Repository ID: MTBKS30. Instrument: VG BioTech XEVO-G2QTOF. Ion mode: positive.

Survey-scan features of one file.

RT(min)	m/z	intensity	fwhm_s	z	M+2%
13.61	102.013	1.6e2	6	-	-
13.62	171.995	2.2e2	6	-	-
13.62	161.972	1.6e2	6	-	-
13.63	154.967	2.3e2	7	-	-
13.63	142.955	1.5e2	6	-	-
13.64	143.961	4.8e2	5	-	-
13.64	140.995	1.9e2	5	-	-
13.64	263.863	1.3e2	6	-	-
13.64	163.940	7.0e2	16	-	-
13.64	145.925	2.0e2	5	-	-
13.68	143.959	5.0e2	20	-	-
13.68	136.952	3.2e2	2	-	-
13.68	130.008	2.0e2	1	-	-
13.69	199.986	1.2e2	4	-	-
13.71	100.933	1.3e2	5	-	-
13.71	114.967	1.3e2	2	-	-
13.71	145.953	3.0e2	3	-	-
13.71	258.884	2.6e2	8	-	-
13.72	97.969	3.8e2	7	-	-
13.73	241.884	2.0e2	5	-	-
13.73	171.989	1.8e2	2	-	-
13.73	186.980	1.8e2	6	-	-
13.74	169.979	1.3e2	4	-	-
13.74	246.861	1.5e2	5	-	-
13.74	223.061	1.4e2	1	-	-
13.75	182.963	1.9e2	6	-	-
13.75	89.939	1.4e2	7	-	-
13.75	184.984	4.2e2	2	-	-
13.75	154.966	1.7e2	2	-	-
13.76	96.960	2.2e2	2	-	-
13.76	145.951	1.7e2	2	-	-
13.76	149.934	1.4e2	3	-	-
13.76	263.865	1.4e2	9	-	-
13.76	164.943	1.4e2	2	-	-
13.76	172.976	1.3e2	4	-	-
13.77	107.950	2.9e2	7	-	-
13.77	131.927	2.3e2	3	-	-
13.77	183.987	1.6e2	4	-	-
13.78	143.962	2.2e2	4	-	-
13.79	163.939	4.9e2	7	-	-
13.79	164.947	2.7e2	3	-	-
13.79	161.968	1.9e2	3	-	-
13.79	130.008	1.6e2	5	-	-
13.79	171.993	1.5e2	6	-	-
13.83	187.961	3.3e2	5	-	-
13.83	96.960	2.0e2	4	-	-
13.84	107.950	2.8e2	2	-	-
13.85	136.951	3.6e2	17	-	-
13.85	163.941	4.8e2	8	-	-
13.85	142.964	4.2e2	2	-	-
13.85	182.960	1.7e2	1	-	-
13.86	100.930	2.2e2	4	-	-
13.88	169.975	1.4e2	2	-	-
13.89	154.966	2.6e2	3	1	-
13.89	182.962	2.5e2	4	-	-
13.89	146.937	4.2e2	6	-	-
13.89	117.935	3.4e2	2	-	-
13.89	142.992	1.5e2	2	-	-
13.90	139.963	5.0e2	10	-	-
13.90	187.965	1.9e2	9	-	-
13.90	145.956	1.6e2	7	-	-
13.90	241.886	1.5e2	3	-	-
13.90	133.949	1.4e2	2	-	-
13.92	186.954	5.1e2	5	-	-
13.92	187.961	2.1e2	6	-	-
13.92	154.987	1.2e2	3	-	-
13.92	140.996	1.2e2	5	-	-
13.94	258.885	2.5e2	5	-	-
13.94	161.966	1.9e2	3	-	-
13.94	130.012	1.4e2	6	-	-
13.94	145.927	2.7e2	6	-	-
13.97	235.869	1.4e2	6	-	-
13.97	149.931	1.2e2	8	-	-
13.98	96.960	1.6e2	4	-	-
13.99	116.950	1.6e2	3	-	-
13.99	96.963	1.5e2	8	-	-
13.99	159.965	5.6e2	7	1	-
14.00	164.948	3.5e2	10	-	-
14.01	142.961	4.8e2	8	-	-
14.01	100.930	2.0e2	6	-	-
14.01	107.951	3.6e2	6	-	-
14.01	241.884	2.2e2	3	-	-
14.02	145.952	2.9e2	2	-	-
14.02	154.967	1.8e2	3	-	-
14.02	134.990	1.3e2	2	-	-
14.03	182.961	1.6e2	2	-	-
14.03	107.948	2.6e2	4	-	-
14.04	128.970	1.2e2	2	-	-
14.04	258.887	1.9e2	3	-	-
14.05	140.996	1.2e2	1	-	-
14.05	142.959	5.3e2	6	-	-
14.05	241.892	1.4e2	2	-	-
14.06	136.952	3.7e2	8	-	-
14.07	143.961	3.3e2	3	-	-
14.07	182.958	1.5e2	2	-	-
14.07	161.970	1.8e2	4	-	-
14.12	163.940	5.8e2	12	1	-
14.12	126.956	1.5e2	3	-	-
14.12	130.011	1.4e2	3	-	-
14.12	182.961	1.8e2	3	-	-
14.13	186.979	1.5e2	5	-	-
14.14	136.956	2.1e2	6	-	-
14.14	147.932	1.7e2	5	-	-
14.14	236.940	1.2e2	3	-	-
14.15	106.991	1.5e2	2	-	-
14.16	164.948	2.9e2	5	-	-
14.16	140.996	1.4e2	2	-	-
14.16	107.950	2.6e2	7	-	-
14.16	154.964	1.4e2	2	-	-
14.16	102.013	1.3e2	7	-	-
14.18	97.967	3.5e2	4	-	-
14.18	169.973	1.6e2	2	-	-
14.18	202.951	1.4e2	4	-	-
14.19	145.928	3.3e2	8	-	-
14.20	263.865	1.5e2	3	-	-
14.20	154.990	2.6e2	2	-	-
14.20	182.959	2.0e2	3	-	-
14.21	136.954	2.6e2	4	-	-
14.21	107.953	2.2e2	2	-	-
14.22	241.889	1.2e2	2	-	-
14.23	146.934	2.7e2	3	-	-
14.23	199.990	1.3e2	3	-	-
14.24	154.966	2.1e2	3	-	-
14.24	97.963	1.6e2	3	-	-
14.25	182.963	1.9e2	3	-	-
14.27	186.977	1.7e2	3	-	-
14.27	102.014	1.6e2	3	-	-
14.28	156.970	2.2e2	3	-	-
14.28	112.956	1.3e2	7	-	-
14.29	142.964	2.1e2	5	-	-
14.29	117.933	3.6e2	4	-	-
14.30	184.985	2.9e2	11	-	-
14.31	158.003	2.7e2	5	-	-
14.31	156.966	2.8e2	8	-	-
14.32	130.007	2.2e2	9	-	-
14.32	128.952	6.3e2	7	-	-
14.32	146.938	2.6e2	5	-	-
14.32	187.962	1.5e2	5	-	-
14.32	154.991	1.3e2	2	-	-
14.33	131.971	1.4e2	2	-	-
14.33	146.932	1.3e2	8	-	-
14.33	172.977	1.2e2	4	-	-
14.34	145.930	3.7e2	13	-	-
14.35	161.966	1.6e2	9	-	-
14.35	169.976	1.6e2	4	-	-
14.35	142.960	4.0e2	4	-	-
14.35	139.962	2.8e2	9	-	-
14.36	136.953	2.4e2	9	-	-
14.37	143.956	3.5e2	4	-	-
14.38	263.862	1.3e2	5	-	-
14.38	96.960	2.1e2	13	-	-
14.39	258.885	1.5e2	4	-	-
14.39	154.964	1.4e2	7	-	-
14.40	128.953	3.9e2	3	-	-
14.42	107.950	3.5e2	10	-	-
14.42	184.982	2.4e2	5	1	-
14.43	149.928	1.5e2	4	-	-
14.44	145.928	4.5e2	6	-	-
14.44	153.126	1.4e2	1	-	-
14.45	142.123	1.3e2	2	-	-
14.45	187.959	1.2e2	2	-	-
14.46	147.930	1.5e2	2	-	-
14.46	142.962	2.1e2	2	-	-
14.46	171.991	1.7e2	6	-	-
14.46	128.968	1.4e2	3	-	-
14.47	241.883	1.3e2	8	-	-
14.47	184.987	2.6e2	2	-	-
14.48	112.953	1.3e2	2	-	-
14.49	154.964	1.3e2	2	-	-
14.50	143.955	3.0e2	3	-	-
14.50	140.997	1.5e2	8	-	-
14.50	187.963	1.4e2	8	-	-
14.51	139.965	3.4e2	8	-	-
14.51	161.968	1.8e2	9	-	-
14.52	136.951	1.6e2	14	-	-
14.52	149.932	1.3e2	3	-	-
14.52	161.972	1.2e2	6	-	-
14.52	145.954	2.1e2	2	-	-
14.52	171.992	1.7e2	3	-	-
14.53	186.980	1.7e2	3	-	-
14.53	223.061	1.3e2	3	-	-
14.53	156.964	3.3e2	2	-	-
14.54	107.950	3.4e2	4	-	-
14.54	153.124	1.3e2	4	-	-
14.57	169.972	1.4e2	3	-	-
14.58	142.961	3.4e2	7	-	-
14.58	161.972	1.2e2	6	-	-
14.60	130.008	1.8e2	5	-	-
14.60	171.991	1.5e2	4	-	-
14.60	96.963	1.9e2	3	-	-
14.60	149.930	1.3e2	2	-	-
14.61	187.958	1.8e2	7	-	-
14.61	159.963	4.4e2	2	-	-
14.62	158.001	3.7e2	3	-	-
14.63	153.125	1.6e2	3	-	-
14.64	187.963	1.2e2	3	-	-
14.65	139.963	4.3e2	11	-	-
14.66	102.011	1.2e2	6	-	-
14.68	169.978	1.5e2	4	-	-
14.69	184.989	1.7e2	4	-	-
14.69	241.886	1.5e2	3	-	-
14.69	148.978	1.2e2	4	-	-
14.69	142.958	2.4e2	6	-	-
14.69	154.988	1.5e2	3	-	-
14.72	145.952	1.6e2	3	-	-
14.72	182.957	1.5e2	4	-	-
14.73	161.969	2.2e2	3	-	-
14.73	186.976	1.3e2	5	-	-
14.73	258.885	1.4e2	1	-	-
14.73	241.880	1.4e2	3	-	-
14.74	171.995	1.4e2	5	-	-
14.74	128.971	1.4e2	4	-	-
14.74	96.964	1.4e2	2	-	-
14.74	171.991	2.2e2	6	-	-
14.75	223.062	1.5e2	5	-	-
14.76	142.961	2.8e2	2	-	-
14.76	131.970	1.3e2	3	-	-
14.76	156.971	2.3e2	3	-	-
14.77	118.944	4.7e2	4	-	-
14.77	258.890	1.3e2	5	-	-
14.78	161.968	1.4e2	3	-	-
14.79	154.963	1.2e2	4	-	-
14.79	142.968	1.4e2	3	-	-
14.80	136.954	1.6e2	4	-	-
14.81	97.967	3.2e2	3	-	-
14.81	187.961	1.7e2	11	-	-
14.82	159.971	3.2e2	3	-	-
14.82	159.955	1.3e2	2	-	-
14.82	130.010	1.5e2	2	-	-
14.83	156.966	2.1e2	7	-	-
14.84	107.950	3.9e2	5	-	-
14.84	117.935	3.8e2	9	-	-
14.85	171.986	1.3e2	4	-	-
14.87	89.939	1.5e2	6	-	-
14.88	156.969	1.9e2	4	-	-
14.88	107.947	1.8e2	4	-	-
14.89	184.986	2.8e2	10	-	-
14.91	146.937	1.9e2	5	-	-
14.91	130.006	2.3e2	5	-	-
14.91	156.964	2.2e2	8	-	-
14.91	213.925	1.2e2	3	-	-
14.92	117.931	1.9e2	4	-	-
14.92	131.968	1.2e2	3	-	-
14.93	145.955	1.9e2	6	-	-
14.98	154.967	1.2e2	2	-	-
